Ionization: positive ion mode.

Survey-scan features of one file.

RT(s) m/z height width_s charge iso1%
870 290.608 2.9e1 14 - -
870 537.198 2.2e1 5 - -
871 270.601 2.7e1 7 - -
871 467.279 2.4e1 6 - -
871 284.913 2.1e1 9 - -
871 449.259 2.1e1 5 - -
871 608.589 1.7e1 2 - -
871 540.555 1.7e1 5 - -
872 965.543 2.8e1 11 - -
872 522.501 1.9e1 7 - -
872 271.096 5.0e1 28 2 43
872 578.563 1.9e1 5 - -
873 576.550 1.5e1 5 - -
873 380.342 1.3e1 8 - -
873 552.542 1.3e1 3 - -
873 141.980 4.9e1 6 - -
873 186.985 3.0e1 6 - -
873 165.988 1.5e1 3 - -
873 636.655 1.3e1 8 - -
874 110.018 2.2e1 13 - -
874 520.480 1.7e1 7 - -
875 484.277 1.5e1 5 - -
875 145.955 2.9e1 10 - -
875 241.887 2.3e1 5 - -
875 550.520 1.4e1 6 - -
876 542.192 1.9e1 4 - -
876 618.605 1.8e1 3 - -
876 685.130 1.5e1 4 - -
876 101.506 1.3e1 3 - -
876 496.491 2.4e1 4 - -
876 114.016 1.2e1 7 - -
877 965.526 2.5e1 7 - -
877 433.239 2.0e1 11 - -
877 182.190 1.3e1 3 - -
878 537.195 1.9e1 4 - -
878 604.577 1.7e1 6 - -
878 576.541 1.5e1 4 - -
879 115.967 2.8e1 9 - -
879 715.186 1.4e1 3 - -
879 659.290 4.8e1 5 - -
879 483.271 4.5e1 14 - -
879 966.547 1.6e1 4 - -
880 654.336 7.1e1 3 - -
880 145.958 3.2e1 8 - -
880 141.985 3.1e1 3 - -
880 594.590 2.2e1 7 - -
880 721.386 1.7e1 4 - -
880 494.466 1.7e1 7 - -
880 588.237 1.3e1 5 - -
880 737.376 4.3e1 4 - -
880 302.983 3.9e1 5 - -
880 367.629 2.8e1 5 - -
880 100.012 2.4e1 16 - -
880 606.590 2.0e1 11 - -
880 592.567 1.9e1 7 - -
880 880.178 1.6e1 4 - -
880 630.576 1.5e1 3 - -
880 733.450 1.4e1 6 - -
880 724.383 1.4e1 4 - -
881 682.363 5.1e1 5 - -
881 648.637 1.9e1 13 - -
881 537.523 1.4e1 6 - -
881 731.435 5.9e1 7 - -
881 727.477 2.2e1 10 - -
881 496.498 1.9e1 4 - -
881 537.175 1.2e1 5 - -
882 485.284 2.6e1 6 - -
882 142.991 2.2e1 15 - -
882 536.521 1.6e1 4 - -
883 639.124 3.2e1 6 - -
883 101.074 2.9e1 4 - -
883 543.193 2.2e1 5 - -
883 546.512 1.9e1 7 - -
883 101.510 1.8e1 9 - -
883 673.430 1.5e1 4 - -
883 590.571 1.4e1 5 - -
883 383.189 1.4e1 7 - -
883 291.608 1.4e1 6 - -
883 1023.450 1.4e1 4 - -
884 542.195 2.6e1 5 - -
884 641.129 2.2e1 7 - -
884 608.604 2.0e1 3 - -
884 507.279 5.4e1 6 - -
884 540.432 2.0e1 4 - -
884 453.773 1.2e1 7 - -
885 140.994 4.8e1 28 - -
885 640.153 2.1e1 4 - -
885 579.565 1.4e1 3 - -
885 186.985 3.0e1 7 - -
885 564.538 2.0e1 7 - -
886 506.257 3.6e1 10 - -
886 223.991 2.9e1 4 - -
886 687.141 1.5e1 4 - -
886 540.186 3.8e1 10 - -
886 290.615 2.0e1 7 - -
886 624.634 1.8e1 12 - -
886 518.476 1.7e1 5 - -
886 117.960 1.6e1 3 - -
887 508.490 2.7e1 7 - -
887 165.990 2.5e1 4 - -
887 634.629 2.2e1 4 - -
887 582.598 1.8e1 4 - -
887 965.535 1.7e1 5 - -
887 467.274 6.0e1 20 - -
887 449.270 4.5e1 3 - -
887 552.540 2.7e1 4 - -
887 566.569 2.6e1 10 - -
887 620.620 2.6e1 5 - -
887 967.562 2.5e1 4 - -
887 546.498 2.0e1 4 - -
887 576.551 1.9e1 6 - -
887 270.603 1.8e1 4 - -
888 354.339 3.2e1 5 - -
888 594.587 2.9e1 4 - -
888 115.963 2.9e1 9 - -
888 538.534 2.3e1 12 - -
888 537.182 1.7e1 3 - -
888 518.466 1.6e1 7 - -
888 591.565 1.3e1 7 - -
889 641.129 2.2e1 7 - -
889 685.113 2.0e1 7 - -
889 564.545 2.7e1 5 - -
889 562.540 2.5e1 5 - -
889 602.561 1.8e1 9 - -
890 482.473 2.5e1 3 - -
890 967.575 1.5e1 4 - -
890 512.530 1.5e1 6 - -
890 640.144 1.3e1 8 - -
890 449.261 4.8e1 7 - -
891 608.605 2.3e1 3 - -
891 291.612 2.0e1 7 - -
891 631.591 1.2e1 6 - -
891 520.498 2.8e1 10 - -
891 492.446 1.8e1 5 - -
891 965.521 1.5e1 3 - -
891 987.515 1.5e1 6 - -
892 639.125 3.4e1 5 - -
892 607.596 2.1e1 5 - -
892 578.554 2.5e1 5 - -
892 534.493 2.3e1 5 1 52
892 433.236 2.1e1 7 - -
892 662.665 2.0e1 7 - -
892 117.963 1.6e1 10 - -
892 270.592 1.5e1 6 - -
892 614.546 1.4e1 4 - -
892 544.489 1.4e1 4 - -
892 504.455 1.4e1 4 - -
892 467.431 1.3e1 3 - -
893 186.982 4.3e1 7 - -
893 580.596 2.8e1 5 - -
893 622.611 2.3e1 5 - -
893 506.475 2.2e1 8 - -
893 270.597 2.2e1 6 - -
893 338.344 1.6e1 3 - -
893 256.915 1.6e1 4 - -
893 968.549 1.3e1 5 - -
894 467.283 5.8e1 5 - -
894 485.287 5.4e1 14 - -
894 620.622 2.5e1 5 - -
894 637.641 1.8e1 6 - -
894 484.279 1.4e1 6 - -
894 146.982 1.4e1 10 - -
894 495.468 1.3e1 6 - -
894 496.475 3.4e1 5 - -
894 101.011 2.1e1 7 - -
894 624.646 1.6e1 6 - -
894 544.197 1.5e1 8 - -
895 538.523 2.9e1 6 - -
895 641.130 2.8e1 4 - -
895 302.978 5.4e1 11 - -
895 526.533 2.8e1 13 - -
895 634.639 2.3e1 3 - -
895 685.138 2.3e1 5 - -
895 498.504 2.2e1 8 - -
895 640.134 1.9e1 5 - -
895 604.594 1.7e1 3 - -
896 546.497 2.7e1 4 - -
896 245.884 4.9e1 16 - -
896 304.975 1.9e1 6 - -
896 616.588 1.9e1 4 - -
896 602.565 1.9e1 4 - -
896 966.541 1.8e1 4 - -
897 532.490 2.0e1 3 - -
897 650.671 1.6e1 4 - -
897 543.203 4.2e1 6 - -
897 520.478 3.3e1 8 - -
897 582.594 2.7e1 7 - -
897 989.533 1.8e1 8 - -
897 286.913 1.6e1 4 - -
897 558.512 1.4e1 5 - -
898 1021.470 1.8e1 12 - -
898 611.621 1.5e1 4 - -
898 548.522 3.0e1 13 - -
898 560.527 2.5e1 5 - -
898 540.552 2.4e1 13 - -
898 632.605 2.4e1 5 - -
898 593.577 1.8e1 5 - -
898 633.599 1.7e1 5 - -
899 141.987 6.4e1 3 - -
899 467.276 5.2e1 17 - -
